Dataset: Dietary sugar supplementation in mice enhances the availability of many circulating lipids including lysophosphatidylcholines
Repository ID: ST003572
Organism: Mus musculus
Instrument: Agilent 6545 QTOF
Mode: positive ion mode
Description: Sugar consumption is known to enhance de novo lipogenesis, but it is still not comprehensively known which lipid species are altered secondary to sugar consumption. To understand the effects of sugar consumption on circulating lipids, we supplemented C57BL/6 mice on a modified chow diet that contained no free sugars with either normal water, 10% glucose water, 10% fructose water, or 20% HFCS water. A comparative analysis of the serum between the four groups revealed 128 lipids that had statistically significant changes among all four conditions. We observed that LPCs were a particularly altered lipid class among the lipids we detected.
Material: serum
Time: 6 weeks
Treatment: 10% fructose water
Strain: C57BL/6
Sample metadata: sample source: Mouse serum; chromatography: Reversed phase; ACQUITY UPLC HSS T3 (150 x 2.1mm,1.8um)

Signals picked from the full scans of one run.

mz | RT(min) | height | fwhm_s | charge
293.2 | 2.66 | 3.7e2 | 9 | -
305.3 | 2.67 | 4.5e2 | 9 | -
528.9 | 2.68 | 8.2e2 | 116 | -
1254.7 | 2.68 | 3.1e2 | 12 | -
804.5 | 2.69 | 3.2e2 | 20 | -
230.2 | 2.70 | 1.6e3 | 8 | -
281.2 | 2.70 | 6.7e2 | 7 | -
382.3 | 2.71 | 4.4e2 | 8 | -
725.5 | 2.72 | 3.4e2 | 5 | -
403.3 | 2.72 | 2.9e2 | 5 | -
630.4 | 2.73 | 3.5e2 | 6 | -
674.5 | 2.74 | 1.0e3 | 10 | -
534.3 | 2.74 | 3.8e2 | 6 | -
219.1 | 2.75 | 7.5e2 | 23 | -
447.2 | 2.75 | 3.6e2 | 6 | -
390.9 | 2.75 | 3.5e2 | 16 | -
716.4 | 2.75 | 3.1e2 | 5 | -
412.9 | 2.76 | 3.9e2 | 7 | -
726.8 | 2.77 | 1.3e3 | 169 | -
600.4 | 2.77 | 7.8e2 | 9 | 1
249.1 | 2.78 | 4.5e2 | 9 | -
725.0 | 2.78 | 3.2e2 | 4 | -
391.2 | 2.78 | 3.2e2 | 6 | -
946.8 | 2.79 | 9.0e2 | 114 | -
299.2 | 2.80 | 6.4e2 | 6 | -
370.2 | 2.81 | 1.1e3 | 7 | -
1298.7 | 2.81 | 6.1e2 | 120 | -
413.2 | 2.81 | 4.7e2 | 8 | -
1452.7 | 2.81 | 3.2e2 | 8 | -
566.8 | 2.81 | 2.9e2 | 4 | -
313.1 | 2.82 | 1.0e3 | 8 | -
760.5 | 2.82 | 3.7e2 | 32 | -
471.3 | 2.82 | 9.1e2 | 7 | -
323.1 | 2.83 | 1.3e3 | 7 | -
251.1 | 2.83 | 1.1e3 | 7 | -
328.1 | 2.83 | 8.8e2 | 8 | -
386.2 | 2.83 | 8.3e2 | 8 | -
410.2 | 2.84 | 6.3e2 | 7 | -
902.8 | 2.85 | 5.8e2 | 115 | -
697.9 | 2.85 | 3.4e2 | 5 | -
286.3 | 2.86 | 4.5e2 | 7 | -
697.4 | 2.87 | 4.2e2 | 8 | -
396.9 | 2.87 | 1.7e3 | 110 | -
323.3 | 2.87 | 3.2e2 | 5 | -
924.8 | 2.88 | 1.0e3 | 88 | -
283.2 | 2.88 | 4.3e2 | 7 | -
675.4 | 2.90 | 6.0e2 | 8 | -
653.9 | 2.91 | 5.8e2 | 11 | -
588.8 | 2.91 | 3.6e2 | 9 | -
691.5 | 2.91 | 3.4e2 | 4 | -
302.3 | 2.92 | 9.1e2 | 8 | -
387.2 | 2.92 | 3.6e2 | 10 | -
242.9 | 2.92 | 4.7e2 | 95 | -
502.4 | 2.93 | 4.4e2 | 5 | -
675.9 | 2.93 | 3.8e2 | 8 | -
669.5 | 2.94 | 3.8e2 | 8 | -
256.3 | 2.95 | 3.6e2 | 13 | -
295.2 | 2.96 | 1.0e3 | 13 | -
278.2 | 2.96 | 6.7e2 | 8 | -
449.1 | 2.96 | 8.7e2 | 9 | -
653.4 | 2.96 | 8.2e2 | 9 | -
592.3 | 2.96 | 6.7e2 | 8 | -
572.9 | 2.97 | 1.7e3 | 485 | -
631.9 | 2.97 | 7.9e2 | 10 | -
522.2 | 2.97 | 4.9e2 | 9 | -
606.3 | 2.97 | 3.4e2 | 5 | -
748.8 | 2.98 | 1.2e3 | 30 | -
631.4 | 2.98 | 9.8e2 | 12 | -
1122.7 | 2.99 | 8.5e2 | 114 | -
670.0 | 2.99 | 3.6e2 | 4 | -
647.4 | 3.00 | 5.8e2 | 8 | -
1496.6 | 3.00 | 4.0e2 | 47 | -
609.4 | 3.01 | 1.3e3 | 10 | 1
609.9 | 3.01 | 1.0e3 | 10 | -
503.4 | 3.01 | 3.5e2 | 7 | -
566.3 | 3.01 | 8.4e2 | 6 | -
468.3 | 3.01 | 6.5e2 | 5 | -
732.5 | 3.02 | 6.2e2 | 12 | -
1113.7 | 3.03 | 3.6e2 | 7 | -
603.4 | 3.04 | 7.1e2 | 8 | -
892.5 | 3.04 | 3.6e2 | 7 | -
550.9 | 3.05 | 1.8e3 | 203 | -
515.4 | 3.05 | 1.7e3 | 7 | 1
587.9 | 3.05 | 1.1e3 | 12 | 1
566.4 | 3.05 | 6.6e2 | 12 | -
625.4 | 3.05 | 6.5e2 | 7 | -
258.3 | 3.05 | 4.1e2 | 8 | -
733.6 | 3.05 | 3.6e2 | 6 | -
412.9 | 3.05 | 3.4e2 | 8 | -
487.4 | 3.06 | 1.7e3 | 7 | 1
587.4 | 3.06 | 1.7e3 | 11 | 1
625.9 | 3.06 | 4.1e2 | 6 | -
287.2 | 3.06 | 3.2e2 | 4 | -
565.9 | 3.07 | 1.5e3 | 10 | 1
603.9 | 3.07 | 5.9e2 | 9 | -
1112.7 | 3.07 | 5.6e2 | 12 | -
515.4 | 3.08 | 1.4e3 | 6 | -
502.4 | 3.08 | 9.0e2 | 12 | -
1068.6 | 3.08 | 7.3e2 | 11 | -
581.9 | 3.08 | 4.8e2 | 11 | -
184.1 | 3.08 | 3.3e2 | 4 | -
487.4 | 3.09 | 1.6e3 | 5 | -
658.5 | 3.09 | 5.0e2 | 12 | -
219.2 | 3.09 | 4.9e2 | 7 | -
297.2 | 3.09 | 3.1e2 | 4 | -
543.8 | 3.11 | 1.2e3 | 11 | -
1025.6 | 3.11 | 7.1e2 | 12 | -
1320.7 | 3.11 | 5.4e2 | 197 | -
336.2 | 3.11 | 4.4e2 | 4 | -
572.4 | 3.11 | 3.5e2 | 7 | -
277.2 | 3.11 | 9.0e2 | 22 | -
581.4 | 3.11 | 8.5e2 | 8 | -
1069.7 | 3.11 | 5.1e2 | 10 | -
264.2 | 3.12 | 9.7e2 | 5 | -
245.2 | 3.12 | 7.0e2 | 6 | -
559.9 | 3.12 | 4.8e2 | 10 | -
521.3 | 3.13 | 1.9e3 | 13 | 1
1024.6 | 3.13 | 1.3e3 | 11 | -
334.2 | 3.13 | 1.2e3 | 5 | -
486.3 | 3.13 | 1.2e3 | 8 | -
1100.8 | 3.13 | 7.8e2 | 125 | -
559.4 | 3.13 | 7.3e2 | 8 | -
521.8 | 3.14 | 1.1e3 | 12 | -
399.2 | 3.14 | 1.0e3 | 8 | -
981.6 | 3.16 | 1.0e3 | 11 | 1
371.3 | 3.16 | 4.9e2 | 4 | -
500.3 | 3.17 | 9.8e2 | 11 | -
537.4 | 3.17 | 7.8e2 | 10 | -
640.9 | 3.17 | 6.4e2 | 9 | -
640.4 | 3.18 | 6.8e2 | 8 | -
251.2 | 3.18 | 5.2e2 | 6 | -
372.3 | 3.18 | 5.1e2 | 8 | -
477.3 | 3.19 | 1.3e3 | 12 | -
537.9 | 3.19 | 5.8e2 | 7 | -
980.6 | 3.20 | 1.8e3 | 11 | -
499.3 | 3.20 | 1.8e3 | 12 | -
515.9 | 3.20 | 4.7e2 | 11 | -
968.7 | 3.20 | 3.5e2 | 7 | -
371.3 | 3.21 | 6.7e2 | 2 | -
1452.7 | 3.21 | 3.5e2 | 27 | -
610.8 | 3.21 | 3.1e2 | 3 | -
515.4 | 3.22 | 1.0e3 | 9 | -
938.6 | 3.22 | 5.2e2 | 11 | -
499.8 | 3.23 | 1.1e3 | 11 | -
455.8 | 3.24 | 3.7e2 | 8 | -
214.9 | 3.24 | 3.4e2 | 5 | -
990.7 | 3.24 | 2.8e2 | 5 | -
471.3 | 3.25 | 6.8e2 | 13 | -
477.8 | 3.26 | 9.5e2 | 11 | -
493.4 | 3.26 | 8.1e2 | 11 | -
567.4 | 3.26 | 7.1e2 | 7 | -
937.6 | 3.26 | 1.4e3 | 12 | -
493.9 | 3.26 | 5.5e2 | 10 | -
520.3 | 3.27 | 5.2e2 | 8 | -
455.3 | 3.29 | 5.9e2 | 10 | -
471.8 | 3.29 | 4.0e2 | 9 | -
535.3 | 3.29 | 3.3e2 | 9 | -
850.5 | 3.30 | 6.7e2 | 11 | -
449.3 | 3.30 | 6.3e2 | 10 | -
522.2 | 3.31 | 3.4e2 | 4 | -
588.8 | 3.32 | 3.8e2 | 8 | -
592.3 | 3.33 | 3.6e2 | 9 | -
1342.7 | 3.34 | 3.1e2 | 8 | -
880.6 | 3.35 | 5.3e2 | 9 | 1
258.3 | 3.35 | 3.9e2 | 6 | -
495.3 | 3.36 | 1.2e3 | 8 | -
806.5 | 3.36 | 6.4e2 | 10 | -
836.6 | 3.37 | 8.1e2 | 11 | 1
427.3 | 3.37 | 5.5e2 | 9 | -
390.9 | 3.37 | 3.7e2 | 23 | -
427.8 | 3.38 | 2.9e2 | 3 | -
1254.7 | 3.40 | 3.2e2 | 10 | -
484.4 | 3.40 | 3.1e2 | 3 | -
792.6 | 3.45 | 1.1e3 | 10 | 1
284.3 | 3.46 | 7.6e2 | 10 | -
748.8 | 3.47 | 1.2e3 | 75 | 1
790.6 | 3.47 | 4.0e2 | 12 | -
456.3 | 3.48 | 6.5e2 | 7 | -
718.4 | 3.48 | 6.2e2 | 9 | -
470.3 | 3.48 | 5.6e2 | 6 | -
535.8 | 3.48 | 4.7e2 | 6 | -
399.3 | 3.48 | 3.8e2 | 7 | -
748.5 | 3.49 | 1.7e3 | 9 | -
535.3 | 3.49 | 4.1e2 | 8 | -
300.3 | 3.50 | 5.4e2 | 11 | -
313.1 | 3.50 | 4.7e2 | 8 | -
386.2 | 3.50 | 4.1e2 | 6 | -
1474.7 | 3.50 | 4.1e2 | 99 | -
297.2 | 3.50 | 3.3e2 | 6 | -
1496.6 | 3.51 | 4.0e2 | 12 | -
200.2 | 3.52 | 3.1e2 | 4 | -
398.3 | 3.53 | 1.1e3 | 12 | -
440.9 | 3.53 | 4.2e2 | 27 | -
674.4 | 3.54 | 3.6e2 | 8 | -
265.3 | 3.54 | 3.2e2 | 4 | -
924.8 | 3.56 | 9.7e2 | 103 | -
588.8 | 3.56 | 2.9e2 | 3 | -
283.2 | 3.57 | 5.3e2 | 6 | -
515.4 | 3.58 | 1.7e3 | 4 | 1
705.5 | 3.58 | 7.1e2 | 10 | -
